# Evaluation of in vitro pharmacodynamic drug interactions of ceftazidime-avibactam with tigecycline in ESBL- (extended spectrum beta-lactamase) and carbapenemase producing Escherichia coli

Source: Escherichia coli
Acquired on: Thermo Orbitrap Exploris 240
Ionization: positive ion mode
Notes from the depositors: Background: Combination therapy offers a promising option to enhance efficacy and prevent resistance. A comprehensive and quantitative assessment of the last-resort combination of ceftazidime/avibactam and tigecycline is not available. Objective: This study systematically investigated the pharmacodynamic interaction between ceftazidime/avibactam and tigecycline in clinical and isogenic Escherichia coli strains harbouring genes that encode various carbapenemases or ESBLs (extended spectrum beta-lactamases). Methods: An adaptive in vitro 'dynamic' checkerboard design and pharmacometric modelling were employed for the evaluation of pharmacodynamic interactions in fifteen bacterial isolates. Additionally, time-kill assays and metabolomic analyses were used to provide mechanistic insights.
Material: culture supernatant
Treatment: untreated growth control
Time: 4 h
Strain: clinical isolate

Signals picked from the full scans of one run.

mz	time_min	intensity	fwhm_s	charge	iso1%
76.0391	2.36	6.6e5	29	-	-
530.3178	2.36	5.2e5	8	-	-
132.1017	2.37	6.1e6	18	-	-
139.0500	2.37	3.3e6	7	1	8
514.3229	2.37	2.3e6	23	-	-
337.2230	2.37	9.1e5	20	-	-
505.3015	2.39	6.6e6	12	1	29
99.0915	2.39	3.7e6	5	-	-
277.1178	2.39	3.4e6	12	1	17
378.2384	2.39	1.2e6	10	-	-
677.4337	2.39	9.8e5	10	-	-
303.1911	2.39	9.4e5	10	-	-
553.2285	2.39	8.3e5	9	-	-
374.1707	2.39	7.4e5	12	-	-
754.5057	2.41	1.8e6	8	1	41
74.0963	2.41	8.5e5	7	-	-
268.1037	2.41	7.4e5	6	-	-
356.2652	2.41	7.3e5	7	-	-
355.1760	2.41	6.3e5	6	1	28
658.3992	2.41	5.9e5	17	-	-
247.1896	2.42	1.6e6	20	1	22
521.2961	2.42	9.8e5	8	1	29
576.3958	2.42	6.0e5	13	-	-
306.1080	2.44	2.2e6	6	-	-
550.2864	2.44	2.2e6	6	1	23
288.0975	2.44	1.9e6	6	-	-
544.3335	2.44	1.0e6	14	-	-
590.3541	2.44	7.3e5	18	-	-
604.3333	2.44	7.1e5	10	1	59
525.3754	2.44	7.1e5	8	1	31
618.3485	2.44	5.5e5	10	-	-
245.1923	2.45	4.1e6	13	-	-
70.0650	2.45	3.3e6	5	1	7
360.1945	2.45	1.6e6	9	-	-
87.0996	2.45	9.8e5	4	-	-
572.4009	2.47	3.1e6	11	1	42
358.2081	2.47	1.4e6	7	-	-
489.3641	2.47	9.3e5	12	-	-
209.1283	2.47	9.0e5	19	-	-
323.1386	2.47	8.4e5	8	-	-
505.2288	2.47	7.2e5	18	-	-
246.1827	2.48	4.0e6	18	1	7
376.2228	2.48	3.1e6	11	1	20
560.4010	2.48	1.8e6	24	1	45
305.1491	2.48	1.2e6	11	-	-
537.3751	2.48	1.0e6	6	1	31
61.2968	2.48	9.4e5	15	-	-
228.4166	2.48	7.7e5	9	-	-
426.3072	2.48	6.9e5	7	-	-
659.4327	2.48	6.3e5	16	-	-
511.3598	2.48	5.0e5	6	-	-
199.1803	2.50	2.0e6	18	-	-
657.3960	2.50	1.6e6	18	-	-
445.3017	2.50	7.5e5	13	-	-
72.0807	2.51	3.3e6	7	-	-
331.2416	2.51	1.3e6	13	-	-
557.3732	2.51	7.2e5	9	-	-
245.1749	2.53	1.4e6	12	-	-
245.1988	2.53	9.1e5	18	-	-
477.2469	2.53	7.5e5	11	1	37
245.2365	2.53	7.2e5	11	-	-
245.1701	2.53	6.0e5	9	-	-
273.1319	2.53	5.5e5	23	-	-
118.1225	2.54	1.8e6	8	-	-
392.1925	2.54	1.7e6	6	1	26
251.1417	2.54	1.5e6	35	-	-
89.0418	2.54	9.2e5	6	-	-
251.1372	2.54	7.3e5	8	-	-
473.2755	2.54	5.5e5	9	-	-
245.2011	2.54	5.0e5	13	-	-
558.3855	2.56	1.6e6	18	1	29
461.2730	2.56	1.5e6	12	1	38
574.4169	2.56	1.2e6	14	1	45
741.4938	2.56	7.9e5	15	-	-
258.1444	2.56	7.8e5	18	-	-
580.3814	2.56	6.8e5	10	1	54
877.5739	2.56	5.2e5	10	-	-
268.1290	2.57	3.4e6	9	1	13
227.1389	2.57	3.0e6	16	1	14
435.2574	2.57	9.0e5	8	-	-
228.4172	2.57	7.4e5	9	-	-
851.5583	2.57	5.1e5	11	1	63
287.1598	2.61	2.1e6	42	1	14
740.4904	2.61	2.0e6	14	-	-
566.3654	2.61	1.0e6	45	1	42
579.3693	2.61	9.4e5	20	-	-
468.2448	2.61	8.8e5	16	-	-
120.0806	2.62	1.3e6	5	-	-
306.1082	2.62	1.2e6	6	-	-
288.0976	2.62	7.7e5	6	-	-
137.0456	2.64	3.1e6	6	-	-
366.1787	2.64	9.6e5	17	1	23
94.0650	2.64	7.3e5	10	-	-
259.1108	2.64	7.1e5	12	-	-
251.0951	2.64	5.2e5	38	-	-
308.1711	2.64	5.1e5	6	-	-
578.3655	2.65	3.1e6	21	-	-
766.5059	2.65	2.4e6	17	1	47
251.1585	2.65	1.6e6	54	-	-
328.2097	2.65	1.6e6	6	-	-
183.1126	2.65	1.4e6	17	1	16
715.4222	2.65	9.6e5	17	-	-
498.3281	2.65	8.0e5	10	1	29
677.4202	2.65	5.1e5	12	-	-
457.2288	2.68	2.5e6	14	1	22
644.4414	2.68	1.1e6	20	-	-
229.1182	2.70	5.7e6	14	-	-
293.1129	2.70	3.3e6	11	1	16
556.3697	2.70	2.1e6	39	-	-
169.1334	2.70	8.1e5	13	-	-
385.2805	2.70	6.9e5	9	-	-
231.1583	2.70	5.7e5	28	-	-
643.4380	2.73	3.2e6	32	-	-
121.0759	2.73	5.6e5	7	-	-
329.2200	2.74	1.8e6	19	-	-
328.2354	2.74	1.5e6	17	-	-
521.2235	2.74	9.6e5	8	-	-
653.3858	2.74	8.0e5	16	-	-
557.3731	2.74	6.4e5	26	-	-
230.1215	2.74	5.9e5	14	-	-
627.3703	2.74	5.9e5	14	-	-
328.2327	2.76	2.2e6	11	-	-
300.1550	2.76	2.1e6	16	-	-
326.1706	2.76	1.4e6	21	-	-
281.1762	2.76	7.4e5	4	-	-
81.0334	2.76	5.0e5	7	-	-
251.1566	2.78	2.0e6	30	-	-
120.0806	2.78	1.5e6	11	-	-
229.1605	2.78	1.0e6	13	-	-
166.0722	2.78	1.0e6	7	-	-
254.1171	2.78	9.1e5	32	-	-
687.4099	2.78	5.6e5	11	1	33
180.1494	2.78	5.2e5	7	-	-
245.1494	2.79	1.4e6	18	1	13
210.1123	2.79	6.0e5	11	-	-
360.1952	2.81	5.0e6	13	1	21
252.1474	2.81	2.9e6	54	-	-
229.1470	2.81	1.0e6	31	-	-
578.3176	2.81	6.7e5	8	1	34
61.0395	2.82	1.3e6	7	-	-
228.4178	2.82	6.5e5	17	-	-
124.0391	2.84	1.3e6	18	-	-
594.3853	2.84	5.8e5	11	1	49
280.1675	2.84	5.1e5	10	-	-
251.1418	2.85	1.9e6	15	-	-
247.1188	2.85	1.7e6	18	-	-
231.1621	2.85	1.3e6	27	-	-
749.4062	2.85	1.0e6	9	1	44
539.3180	2.85	9.7e5	22	-	-
798.4591	2.85	5.8e5	21	-	-
306.1082	2.87	2.1e6	6	1	28
288.0976	2.87	8.7e5	6	-	-
253.1538	2.87	5.1e5	10	-	-
722.3897	2.88	7.6e5	13	-	-
156.1129	2.90	1.0e6	8	-	-
558.3278	2.91	1.8e6	20	1	36
251.1425	2.91	1.2e6	14	-	-
721.3867	2.93	1.4e6	15	-	-
104.0705	2.93	1.1e6	119	-	-
251.1612	2.93	9.0e5	37	-	-
320.1635	2.93	9.0e5	65	-	-
164.0704	2.93	7.8e5	12	-	-
272.1391	2.93	7.1e5	13	-	-
554.2811	2.93	7.0e5	13	-	-
701.4069	2.95	1.2e6	20	-	-
699.3908	2.95	8.8e5	22	1	40
721.4482	2.95	7.8e5	13	1	43
554.3176	2.95	5.3e5	20	-	-
362.1529	2.95	5.1e5	11	-	-
741.4284	2.96	8.3e5	10	1	38
644.3756	2.98	1.5e6	9	1	38
580.3701	2.98	8.3e5	10	-	-
165.1020	2.98	6.0e5	8	-	-
408.2489	2.99	6.4e6	12	1	22
240.1017	2.99	6.1e6	10	1	17
114.0660	2.99	5.2e6	5	-	-
378.2132	2.99	1.1e6	21	-	-
513.2675	2.99	8.3e5	13	-	-
735.3909	2.99	7.3e5	11	1	59
719.4322	2.99	7.0e5	15	-	-
787.4586	2.99	6.5e5	8	1	32
206.1173	2.99	5.9e5	13	-	-
350.2071	3.01	4.5e6	12	1	24
261.0901	3.01	3.4e6	16	1	13
85.0759	3.01	1.2e6	8	-	-
245.1282	3.01	8.1e5	14	1	26
362.2106	3.01	7.6e5	12	1	29
209.1283	3.01	7.3e5	18	-	-
358.1428	3.01	5.8e5	17	-	-
120.0807	3.02	3.0e6	20	1	9
521.1728	3.02	8.7e5	12	1	27
607.3803	3.02	8.2e5	20	-	-
128.0704	3.02	7.4e5	30	-	-
416.2152	3.02	6.4e5	10	-	-
658.3787	3.02	6.2e5	8	-	-
319.2052	3.02	5.6e5	20	-	-
445.3016	3.04	2.1e6	14	1	26
235.1439	3.04	6.9e5	13	-	-
624.3962	3.04	6.4e5	13	-	-
265.1622	3.04	5.6e5	11	-	-
525.2701	3.05	2.3e6	17	1	29
622.3800	3.05	1.9e6	11	1	39
556.3332	3.05	9.5e5	18	-	-
265.1639	3.05	7.3e5	10	-	-
166.0861	3.07	4.1e6	12	-	-
189.1020	3.07	5.1e5	12	-	-
285.1342	3.09	3.3e6	19	1	19
396.1949	3.12	1.5e6	13	1	24
287.1710	3.13	3.5e6	9	1	15
342.2132	3.15	1.2e6	13	-	-
231.1584	3.15	7.9e5	32	-	-
453.2163	3.15	6.1e5	8	-	-
273.1442	3.15	5.6e5	32	-	-
229.1483	3.18	1.3e6	7	-	-
429.2816	3.18	9.7e5	15	1	23
227.1251	3.18	5.9e5	8	-	-
415.2547	3.19	1.7e6	72	-	-
236.1125	3.23	6.1e5	26	-	-
166.0861	3.24	3.9e6	7	-	-
362.1530	3.24	5.7e5	8	-	-
654.3484	3.24	5.1e5	15	1	50
229.1468	3.27	1.0e6	28	-	-
229.1640	3.27	7.4e5	32	-	-
231.1621	3.29	1.3e6	29	-	-
487.3121	3.29	1.1e6	20	1	26
619.3438	3.29	9.4e5	14	1	38
556.3697	3.30	2.6e6	16	1	29
185.1283	3.30	1.3e6	20	1	12
641.4222	3.30	9.1e5	18	1	39
313.1544	3.30	9.0e5	10	1	23
84.0806	3.30	8.4e5	21	-	-
271.1022	3.32	1.6e6	22	1	14
305.1491	3.32	1.5e6	16	-	-
227.1752	3.32	9.4e5	19	-	-
249.0902	3.32	8.2e5	18	-	-
366.1784	3.32	6.9e5	15	-	-
459.2597	3.35	3.1e6	49	-	-
229.1486	3.35	9.4e5	7	-	-
584.3215	3.36	8.9e5	15	-	-
655.4383	3.36	5.3e5	14	-	-
132.1017	3.38	5.6e6	12	-	-
644.4414	3.38	8.0e5	22	1	20
417.2162	3.41	1.0e6	18	1	25
346.2333	3.43	1.8e6	22	-	-
297.1264	3.44	5.2e6	27	1	16
578.3543	3.44	1.4e6	33	1	36
653.4200	3.44	1.1e6	22	-	-
445.3016	3.44	1.1e6	15	-	-
104.1044	3.44	9.8e5	7	-	-
413.2754	3.46	3.1e6	22	1	20
213.1596	3.46	2.6e6	38	-	-
643.4379	3.46	2.3e6	20	-	-
551.3376	3.46	1.0e6	20	-	-
87.0996	3.49	7.4e5	11	-	-
523.4254	3.50	4.7e6	8	-	-
171.1490	3.50	4.0e6	20	-	-
534.4218	3.50	1.1e6	9	-	-
619.4742	3.50	8.0e5	10	1	26
105.1039	3.50	6.7e5	15	-	-
435.3539	3.50	6.7e5	9	-	-
438.3727	3.50	5.7e5	7	-	-
104.1209	3.50	5.4e5	14	-	-
104.1100	3.52	7.2e5	9	-	-
207.2065	3.52	6.8e5	7	-	-
243.1831	3.52	5.4e5	11	-	-
104.0922	3.52	5.3e5	18	-	-
259.1650	3.54	9.3e5	19	1	24
524.4280	3.55	1.0e6	8	-	-
364.1862	3.55	7.7e5	9	-	-
172.1524	3.55	5.8e5	13	-	-
631.4378	3.57	6.3e6	18	1	39
437.3693	3.57	3.0e6	9	-	-
281.0985	3.57	7.9e5	14	-	-
73.0838	3.57	6.1e5	6	-	-
617.4219	3.57	5.6e5	15	-	-
231.1622	3.58	4.1e6	9	-	-
542.3904	3.58	9.8e5	9	-	-
245.1281	3.58	8.9e5	13	1	24
530.3539	3.58	5.0e5	17	-	-
550.3340	3.60	3.3e6	20	-	-
302.2071	3.60	2.0e6	18	1	17
229.0972	3.60	1.0e6	13	-	-
231.1837	3.60	7.2e5	8	-	-
270.1816	3.60	6.4e5	7	-	-
156.0765	3.60	6.0e5	16	-	-
233.1741	3.61	3.1e6	26	1	20
651.4064	3.61	2.2e6	12	1	43
338.2045	3.61	2.0e6	31	-	-
354.1785	3.61	1.6e6	30	1	23
317.2198	3.61	9.4e5	14	-	-
400.2633	3.61	9.2e5	19	-	-
120.0795	3.61	8.6e5	6	-	-
106.0497	3.61	6.0e5	32	-	-
671.3750	3.61	5.7e5	10	-	-
236.1219	3.63	6.7e6	51	-	-
231.1793	3.63	3.7e6	9	-	-
557.4012	3.63	1.2e6	26	-	-
482.2967	3.63	1.2e6	20	1	31
532.3698	3.63	1.0e6	17	-	-
460.2633	3.63	9.4e5	50	-	-
585.4072	3.63	7.6e5	10	1	40
570.3024	3.63	5.9e5	12	-	-
247.1437	3.64	2.1e6	14	-	-
121.0646	3.64	1.7e6	8	-	-
219.1490	3.64	1.4e6	11	-	-
399.2598	3.66	4.5e6	19	-	-
185.1647	3.66	3.4e6	32	-	-
72.0794	3.66	3.0e6	21	-	-
497.2421	3.66	1.4e6	14	-	-
236.1158	3.66	1.0e6	30	-	-
358.1733	3.66	8.5e5	15	-	-
233.1702	3.66	5.7e5	20	-	-
566.3541	3.67	2.5e6	14	1	43
564.3384	3.67	1.9e6	18	1	35
272.1976	3.67	9.3e5	8	-	-
270.1819	3.69	1.8e6	8	-	-
270.1996	3.69	1.6e6	6	-	-
231.1206	3.69	1.5e6	16	-	-
228.4161	3.69	9.1e5	10	-	-
87.0996	3.69	8.6e5	9	-	-
248.1472	3.69	6.3e5	11	-	-
461.3329	3.69	6.1e5	13	-	-
374.1473	3.69	5.3e5	16	-	-
231.1865	3.71	7.9e5	8	-	-
668.4445	3.71	6.5e5	8	-	-
560.3282	3.71	5.1e5	25	-	-
232.1672	3.74	5.4e6	25	-	-
723.3910	3.74	1.1e6	18	1	45
548.3645	3.74	6.4e5	21	-	-
491.2859	3.75	6.4e6	20	-	-
271.1893	3.75	3.3e6	13	1	10
112.0868	3.75	3.2e6	9	-	-
462.2459	3.75	9.3e5	18	-	-
562.3801	3.75	5.4e5	23	-	-
270.1824	3.77	1.6e6	8	-	-
69.0697	3.77	6.4e5	7	-	-
492.2894	3.80	1.7e6	21	-	-
270.1846	3.80	1.2e6	5	-	-
639.4189	3.80	8.8e5	12	1	37
556.3331	3.80	5.5e5	19	-	-
279.1334	3.81	8.9e5	18	-	-
461.2424	3.83	3.7e6	20	-	-
385.2442	3.83	3.6e6	17	1	20
342.2497	3.83	2.9e6	4	-	-
493.2287	3.83	1.7e6	18	-	-
629.4222	3.83	1.0e6	25	-	-
222.0952	3.83	6.3e5	17	-	-
200.1279	3.84	8.6e5	15	-	-
166.0861	3.86	5.5e6	37	-	-
259.1285	3.86	7.9e5	19	-	-
221.0919	3.87	3.9e6	19	-	-
627.4065	3.87	1.6e6	10	1	31
229.1482	3.87	1.6e6	9	-	-
494.2322	3.87	5.5e5	15	-	-
196.0966	3.87	5.1e5	20	-	-
352.1628	3.89	6.3e5	11	-	-
209.1283	3.89	5.5e5	25	-	-
72.0806	3.91	4.5e6	11	-	-
160.1330	3.91	3.3e6	20	1	8
120.0806	3.92	1.9e6	20	-	-
427.2053	3.92	5.3e5	20	-	-
639.4048	3.94	5.8e5	24	1	49
131.1177	3.97	2.4e6	14	-	-
426.2019	3.97	2.1e6	20	-	-
317.2260	3.97	1.1e6	4	-	-
271.1762	3.97	1.0e6	18	1	18
545.3731	3.97	1.0e6	4	-	-
613.4271	3.97	8.4e5	6	-	-
270.2020	3.97	6.9e5	5	-	-
337.1944	3.97	6.8e5	5	-	-
380.2175	3.97	6.0e5	18	-	-
303.1911	3.97	5.2e5	31	-	-
542.3541	3.98	1.7e6	20	1	31
221.1032	4.00	7.8e5	23	-	-
779.5121	4.00	6.5e5	19	-	-
120.0806	4.04	2.9e6	7	-	-
60.0443	4.06	9.8e5	41	-	-
738.4746	4.08	2.5e6	17	1	47
335.1709	4.08	5.2e5	18	-	-
454.2654	4.11	6.6e5	11	1	38
339.1659	4.12	4.0e6	15	-	-
304.2995	4.12	3.5e6	22	1	22
120.0806	4.12	3.4e6	6	-	-
295.1760	4.12	3.1e6	21	-	-
544.3698	4.12	3.0e6	4	-	-
350.1740	4.12	1.9e6	78	1	17
576.3414	4.12	1.6e6	9	-	-
442.2656	4.12	1.5e6	20	-	-
336.1910	4.12	1.4e6	4	-	-
213.1233	4.12	1.4e6	31	-	-
348.1949	4.12	1.3e6	14	1	32
229.1299	4.12	9.7e5	8	-	-
429.2704	4.12	9.4e5	9	-	-
564.3385	4.12	8.3e5	10	-	-
570.3486	4.12	7.1e5	7	-	-
554.3539	4.12	7.0e5	27	-	-
319.2051	4.12	6.1e5	7	-	-
297.1553	4.12	5.5e5	7	-	-
751.5061	4.14	1.6e6	11	1	43
532.3097	4.14	1.1e6	25	1	41
